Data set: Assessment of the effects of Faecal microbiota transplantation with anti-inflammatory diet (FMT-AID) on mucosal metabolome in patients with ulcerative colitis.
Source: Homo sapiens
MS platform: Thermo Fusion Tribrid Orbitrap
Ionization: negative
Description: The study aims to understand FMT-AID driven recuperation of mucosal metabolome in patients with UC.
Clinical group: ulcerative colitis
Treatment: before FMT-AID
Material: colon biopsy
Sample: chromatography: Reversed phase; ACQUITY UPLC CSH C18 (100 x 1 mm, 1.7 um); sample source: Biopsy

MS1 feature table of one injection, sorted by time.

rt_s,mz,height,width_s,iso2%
109,248.9786,6.3e4,14,-
109,136.0282,4.5e4,14,-
109,281.9052,4.2e4,18,-
109,161.8499,3.6e4,27,-
109,92.0252,3.1e4,12,-
109,192.9900,3.1e4,12,-
109,203.8444,3.0e4,30,-
109,91.0131,2.9e4,16,-
109,252.9458,2.4e4,14,-
109,222.8300,2.1e4,32,-
109,377.1140,1.6e4,14,-
109,211.8309,1.6e4,27,-
109,277.7702,1.4e4,25,-
109,237.9358,1.3e4,11,-
109,235.9182,1.2e4,11,-
109,234.9566,1.2e4,14,-
109,229.8744,1.1e4,25,-
109,264.9812,9.0e3,11,-
109,114.0560,7.3e3,23,-
111,166.0090,4.3e4,16,-
111,181.0367,3.5e4,16,-
111,163.8469,3.2e4,30,-
111,119.9469,3.0e4,30,-
111,250.9757,2.1e4,14,-
111,179.8422,1.9e4,7,-
111,181.8375,1.6e4,23,-
111,270.9605,1.5e4,14,-
111,249.9617,1.5e4,12,-
111,260.9775,1.4e4,11,-
111,275.8799,1.2e4,30,-
111,191.0488,1.1e4,18,-
111,194.9871,1.0e4,7,-
111,121.9439,1.0e4,14,-
111,310.9788,1.0e4,21,-
111,184.9547,8.7e3,21,-
111,405.9011,8.1e3,12,-
113,218.8172,1.2e5,7,-
113,128.0322,6.6e4,12,-
113,225.8460,6.2e4,11,-
113,128.0507,5.6e4,18,-
113,247.9646,5.3e4,16,-
113,220.8554,4.5e4,14,-
113,222.8115,4.1e4,7,-
113,128.0185,4.1e4,14,-
113,203.0187,3.6e4,16,-
113,91.0126,3.2e4,20,-
113,219.8455,2.8e4,28,-
113,135.0278,2.2e4,11,-
113,258.8192,1.8e4,14,-
113,261.8134,1.4e4,11,-
113,231.8808,1.3e4,21,-
113,219.8566,1.2e4,21,-
113,128.0250,1.1e4,14,-
113,243.9528,1.0e4,9,-
115,259.8164,9.5e4,14,-
115,252.9003,6.0e4,12,-
115,247.9943,5.3e4,16,-
115,254.8973,4.0e4,11,-
115,286.8817,3.4e4,9,-
115,348.8883,2.9e4,11,-
115,262.9292,2.9e4,12,-
115,210.0173,2.1e4,18,-
115,228.8460,2.0e4,7,-
115,253.8270,1.9e4,9,-
115,128.0397,1.9e4,11,-
115,350.8853,1.8e4,7,-
115,256.8221,1.8e4,9,-
115,294.8682,1.6e4,7,-
115,290.9402,1.5e4,30,-
115,191.0145,1.3e4,20,-
115,394.9559,1.3e4,11,-
115,126.0196,1.3e4,92,-
115,287.9416,1.2e4,30,-
115,253.9816,1.2e4,7,-
115,219.9316,7.7e3,7,-
116,226.0123,1.3e5,16,-
116,111.0086,9.7e4,25,-
116,214.9882,8.4e4,18,-
116,128.0326,6.4e4,12,-
116,247.9848,5.7e4,16,-
116,272.9579,5.0e4,14,-
116,342.0444,4.1e4,14,-
116,128.0386,3.6e4,18,-
116,372.9740,2.4e4,14,-
116,127.6506,2.0e4,7,-
116,128.4216,2.0e4,11,-
116,348.0183,1.7e4,14,-
116,128.0493,1.5e4,16,-
116,309.9554,1.1e4,14,-
116,310.9694,1.1e4,27,-
116,268.9634,9.9e3,7,-
116,364.0265,8.2e3,9,-
118,227.9606,8.8e4,12,-
118,128.0380,6.6e4,11,90
118,128.0194,5.7e4,12,-
118,128.0517,3.8e4,14,-
118,246.9346,3.6e4,7,-
118,217.0162,2.9e4,16,-
118,267.9533,2.3e4,20,-
118,347.0474,1.7e4,9,-
118,288.9874,1.7e4,27,-
118,202.0722,1.6e4,25,-
118,286.0560,1.6e4,11,-
118,133.0505,1.4e4,44,-
118,190.9911,1.0e4,23,-
118,199.9415,1.0e4,25,-
118,409.0183,8.7e3,7,-
120,257.9934,1.1e5,16,-
120,213.0130,5.1e4,14,-
120,145.0142,4.4e4,53,-
120,264.0102,3.4e4,16,-
120,288.1203,3.4e4,16,-
120,259.0073,3.3e4,25,-
120,271.0574,2.7e4,27,-
120,216.9853,2.6e4,16,-
120,325.9808,2.5e4,27,-
120,267.0252,1.5e4,18,-
120,234.0598,1.5e4,7,-
120,271.0063,1.3e4,16,-
120,172.0422,1.2e4,9,-
120,425.0054,1.2e4,37,-
120,322.9402,1.2e4,12,-
120,290.9449,1.1e4,39,-
120,443.1075,1.0e4,14,-
120,128.0407,1.0e4,11,-
120,207.0682,9.4e3,110,-
120,228.9608,9.2e3,11,-
120,85.0293,8.9e3,28,-
120,74.0246,8.3e3,20,-
120,100.0038,7.4e3,16,-
122,358.0471,4.1e4,12,-
122,308.0543,2.5e4,16,-
122,173.0091,2.0e4,14,-
122,315.0498,1.7e4,12,-
122,245.9470,1.5e4,28,-
122,404.1313,1.3e4,7,-
122,280.9892,1.2e4,27,-
122,322.9887,1.2e4,12,-
122,331.0914,1.1e4,9,-
122,174.9779,7.9e3,16,-
122,159.0298,7.2e3,11,-
123,244.0464,1.0e5,20,-
123,375.0260,7.9e4,14,-
123,155.0097,3.2e4,32,-
123,268.0441,2.9e4,20,-
123,406.1047,2.2e4,9,-
123,264.1372,1.8e4,32,-
123,443.0135,1.2e4,11,-
125,266.0284,4.1e4,23,-
125,274.9724,1.8e4,25,-
125,296.9995,1.5e4,50,-
125,201.9969,1.1e4,14,-
125,327.9980,1.0e4,34,-
125,357.9244,9.9e3,27,-
127,91.0129,3.4e4,21,-
127,237.9946,2.7e4,12,-
127,213.0018,1.6e4,32,-
127,386.0336,1.3e4,73,-
127,144.0301,1.1e4,85,-
127,297.0383,8.1e3,7,-
127,142.9248,7.9e3,20,-
129,242.0073,6.9e4,16,-
129,212.9807,2.6e4,21,-
129,221.0780,1.2e4,14,-
129,196.8852,1.0e4,126,-
129,114.0559,8.0e3,25,-
129,214.9963,7.8e3,14,-
129,402.0112,7.3e3,12,-
130,231.0148,4.4e4,18,-
130,255.0124,2.0e4,12,-
130,199.9813,1.8e4,23,-
130,252.9968,1.7e4,18,-
130,234.9531,1.5e4,25,-
130,114.9900,1.4e4,16,-
130,216.9446,1.4e4,21,-
130,236.9687,1.4e4,16,-
130,234.9626,1.3e4,21,-
130,117.0215,1.2e4,12,-
130,117.0329,1.1e4,14,-
130,268.9593,9.4e3,7,-
130,196.9849,9.1e3,27,-
132,73.0293,1.0e5,20,-
132,185.0067,5.3e4,18,-
132,244.9617,5.1e4,27,-
132,99.0086,4.3e4,30,-
132,161.0091,3.4e4,27,-
132,261.9419,2.0e4,28,-
132,206.9888,2.0e4,18,-
132,305.9318,2.0e4,21,-
132,172.9623,1.4e4,34,-
132,214.9289,1.3e4,21,-
132,238.9129,1.2e4,32,-
132,117.0219,1.0e4,11,-
132,98.9489,9.7e3,43,-
132,236.9783,9.4e3,12,-
134,361.0890,1.0e5,30,-
134,247.0937,9.2e4,18,-
134,250.9787,2.5e4,27,-
134,200.9718,2.4e4,18,-
134,151.0226,2.3e4,64,-
